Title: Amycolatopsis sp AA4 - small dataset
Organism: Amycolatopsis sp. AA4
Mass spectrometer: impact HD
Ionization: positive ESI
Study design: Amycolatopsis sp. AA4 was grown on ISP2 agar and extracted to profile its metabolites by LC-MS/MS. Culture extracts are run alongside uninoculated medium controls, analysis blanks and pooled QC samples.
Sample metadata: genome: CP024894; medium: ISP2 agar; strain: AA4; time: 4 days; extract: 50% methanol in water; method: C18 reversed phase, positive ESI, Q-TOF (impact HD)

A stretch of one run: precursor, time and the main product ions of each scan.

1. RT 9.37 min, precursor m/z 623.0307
strong (>30%): 477.985 540.004 558.015 623.032
medium (5-30%): 167.981 289.935 290.916 291.927 331.944 351.951 353.949 393.964 413.972 415.967 455.982 475.989 541.003
weak (<5%): 333.940 371.961 373.955 395.962 411.977 457.975

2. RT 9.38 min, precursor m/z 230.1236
strong (>30%): 124.061 230.124
medium (5-30%): 101.938 107.034 118.942 119.947 128.938 148.065 149.060
weak (<5%): 124.028 127.005 189.093

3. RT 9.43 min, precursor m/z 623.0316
strong (>30%): 477.986 540.003 623.031
medium (5-30%): 289.931 331.944 351.952 373.957 393.963 413.969 415.966 455.982 457.980 475.990 541.006 558.015
weak (<5%): 287.936

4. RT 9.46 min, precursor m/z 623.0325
strong (>30%): 477.986 540.003 558.016 623.031
medium (5-30%): 290.915 331.945 351.951 353.948 393.963 413.972 415.967 455.984 457.978 475.989 478.983 541.008
weak (<5%): 125.967 289.932

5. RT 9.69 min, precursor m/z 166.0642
strong (>30%): 84.930
medium (5-30%): 102.943 103.026 120.055 164.072
weak (<5%): 77.007 85.934 91.025 100.940 105.041 108.033 108.936 118.040 124.061 133.028 147.045 149.045 149.083 162.057

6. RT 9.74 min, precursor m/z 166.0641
strong (>30%): 84.930
medium (5-30%): 91.024 99.920 102.944 103.028 120.055 121.025 122.034 122.055 124.062 147.044 147.068 148.036 149.047 164.070
weak (<5%): 108.028 119.010 119.034 121.049

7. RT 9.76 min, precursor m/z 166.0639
strong (>30%): 84.930
medium (5-30%): 77.008 102.945 103.027 108.031 120.055 121.025 121.053 122.033 122.992 124.064 141.005 147.042 149.047 164.072
weak (<5%): 91.025 99.999 119.008 120.018

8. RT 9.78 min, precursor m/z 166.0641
strong (>30%): 84.930
medium (5-30%): 82.021 94.036 103.026 120.015 120.054 121.051 122.036 124.064 138.061 147.042 149.047 164.072
weak (<5%): 120.959

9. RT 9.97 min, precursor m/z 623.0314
strong (>30%): 477.986 540.004 558.014 623.032
medium (5-30%): 289.931 331.946 351.950 393.965 413.970 415.967 455.983 475.991 541.006
weak (<5%): 349.956 353.949 395.958 457.979 478.984 559.014

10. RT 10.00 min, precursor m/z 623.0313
strong (>30%): 477.984 540.004 558.015 623.032
medium (5-30%): 289.930 290.914 331.944 351.951 393.964 413.970 415.965 455.982 475.991 541.007
weak (<5%): 269.924 287.935 333.939 353.944 373.954 457.977

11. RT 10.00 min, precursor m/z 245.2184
strong (>30%): 100.048 112.086
medium (5-30%): 84.051 97.940 129.115 154.046 171.127 198.894
